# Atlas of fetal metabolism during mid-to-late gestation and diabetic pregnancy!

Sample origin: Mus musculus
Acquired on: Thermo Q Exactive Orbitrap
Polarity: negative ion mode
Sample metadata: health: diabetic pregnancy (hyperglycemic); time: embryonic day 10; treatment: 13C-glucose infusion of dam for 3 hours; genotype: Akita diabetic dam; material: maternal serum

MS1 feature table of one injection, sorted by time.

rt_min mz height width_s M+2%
2.85 367.0796 3.7e5 16 -
2.85 211.0360 1.0e5 43 -
2.85 231.0759 9.3e4 40 -
2.85 124.9526 8.1e4 22 -
2.85 100.0209 6.8e4 40 -
2.85 124.9944 5.8e4 22 -
2.85 113.0339 5.7e4 31 -
2.85 224.0313 3.7e4 31 -
2.85 124.9935 3.6e4 19 -
2.85 314.0334 2.8e4 16 -
2.85 413.1366 2.4e4 31 -
2.90 142.0492 4.3e5 43 -
2.90 96.9584 2.1e5 25 -
2.90 298.9550 1.3e5 31 -
2.90 144.0107 9.4e4 40 -
2.90 336.0776 8.4e4 22 -
2.90 125.9892 5.9e4 25 -
2.90 164.9821 5.9e4 22 -
2.90 138.0542 4.7e4 43 -
2.90 182.9735 3.5e4 101 -
2.90 182.9438 3.1e4 53 -
2.90 387.0671 3.1e4 38 -
2.90 174.0543 3.0e4 25 -
2.90 87.0347 2.8e4 28 -
2.90 160.9897 2.5e4 25 -
2.90 134.0455 2.0e4 19 -
2.90 259.0492 2.0e4 25 -
2.95 199.0595 1.8e5 19 -
2.95 155.0695 1.5e5 19 -
2.95 283.0809 1.1e5 56 -
2.95 115.0018 8.0e4 13 -
2.95 191.0808 7.1e4 40 -
2.95 177.0211 7.0e4 31 -
2.95 188.0008 6.8e4 22 -
2.95 125.0041 6.6e4 28 -
2.95 125.0261 6.1e4 31 -
2.95 182.9959 3.9e4 93 -
2.95 192.0318 2.7e4 41 -
2.95 239.9958 2.4e4 22 -
2.95 99.0798 1.9e4 13 -
3.00 119.0696 1.6e5 28 -
3.00 154.0618 9.2e4 19 -
3.00 284.0844 4.2e4 44 -
3.00 255.2733 3.5e4 19 -
3.00 151.0053 3.4e4 41 -
3.00 255.0872 3.0e4 41 -
3.00 227.2353 2.9e4 19 -
3.00 285.0873 2.6e4 38 -
3.00 114.0669 2.2e4 37 -
3.00 471.0549 2.1e4 15 -
3.00 169.0160 1.9e4 13 -
3.06 353.0642 4.2e5 22 8
3.06 153.0305 4.9e4 41 -
3.06 713.3536 4.7e4 22 -
3.06 137.0338 3.2e4 98 -
3.06 401.0641 3.1e4 22 -
3.06 356.0741 2.8e4 15 -
3.06 263.0435 2.6e4 12 -
3.06 126.0543 2.2e4 37 -
3.06 289.1009 1.9e4 31 -
3.06 129.9985 1.8e4 83 -
3.11 227.0658 2.3e5 31 -
3.11 133.9900 1.8e5 28 -
3.11 151.0147 8.4e4 37 -
3.11 115.0018 7.7e4 12 -
3.11 290.0616 4.9e4 31 -
3.11 233.0112 4.1e4 35 -
3.11 162.0213 3.6e4 44 -
3.11 249.0479 3.2e4 28 -
3.11 152.0447 3.2e4 31 -
3.11 210.0426 2.8e4 34 -
3.11 86.0312 2.4e4 34 -
3.16 188.0912 1.3e5 108 -
3.16 182.9904 1.0e5 31 -
3.16 182.9375 9.6e4 25 -
3.16 445.0761 9.3e4 28 27
3.16 183.0302 7.5e4 37 -
3.16 197.9616 4.6e4 25 -
3.16 204.9117 2.1e4 54 -
3.16 111.0311 1.5e4 19 -
3.21 103.0496 9.1e4 10 -
3.21 182.9556 8.0e4 31 -
3.21 203.0004 6.7e4 25 -
3.21 215.1021 5.8e4 51 -
3.21 286.0911 2.5e4 41 -
3.21 269.0781 2.3e4 82 -
3.21 190.0491 2.0e4 28 -
3.21 467.1575 1.9e4 12 -
3.26 222.0756 1.9e5 44 -
3.26 227.9956 8.9e4 28 -
3.26 432.1387 5.2e4 25 -
3.26 167.0449 4.1e4 72 -
3.26 186.0544 2.1e4 34 -
3.31 226.0470 1.0e5 31 -
3.31 415.1523 5.8e4 31 -
3.31 136.9896 4.6e4 29 -
3.31 220.9347 3.8e4 92 -
3.31 172.0598 3.4e4 112 -
3.31 158.0594 2.9e4 35 -
3.31 204.1426 2.5e4 19 -
